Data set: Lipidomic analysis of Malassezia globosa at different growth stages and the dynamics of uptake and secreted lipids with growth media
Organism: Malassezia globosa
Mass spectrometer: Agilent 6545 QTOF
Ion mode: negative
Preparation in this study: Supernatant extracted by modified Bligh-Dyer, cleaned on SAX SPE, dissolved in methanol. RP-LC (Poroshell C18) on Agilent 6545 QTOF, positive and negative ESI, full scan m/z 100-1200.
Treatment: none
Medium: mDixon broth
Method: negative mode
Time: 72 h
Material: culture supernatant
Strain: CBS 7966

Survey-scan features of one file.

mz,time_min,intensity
471.380,15.30,9.4e2
163.004,15.31,1.2e3
220.028,15.31,1.0e3
176.005,15.32,1.3e3
339.328,15.33,9.2e2
245.029,15.38,1.0e3
429.286,15.41,1.1e3
128.998,15.43,2.1e3
206.014,15.43,1.4e3
125.899,15.43,1.2e3
233.030,15.43,1.0e3
218.014,15.44,9.6e2
132.868,15.45,1.4e3
104.021,15.46,1.3e3
149.004,15.46,1.7e3
116.929,15.48,1.5e3
955.979,15.48,1.1e3
148.008,15.51,1.2e3
560.331,15.51,1.1e3
142.925,15.51,1.1e3
159.020,15.52,1.1e3
532.320,15.53,1.3e3
189.022,15.55,9.8e2
129.003,15.56,1.1e3
462.315,15.56,9.7e2
177.002,15.58,1.4e3
503.322,15.58,9.6e2
182.988,15.59,1.7e3
170.833,15.59,1.5e3
221.009,15.59,1.1e3
191.016,15.61,2.4e3
490.320,15.61,1.1e3
146.012,15.63,1.9e3
339.329,15.64,9.3e2
105.017,15.65,1.8e3
239.060,15.66,1.4e3
1242.281,15.67,1.3e3
223.028,15.67,1.1e3
313.079,15.67,1.0e3
231.014,15.69,1.4e3
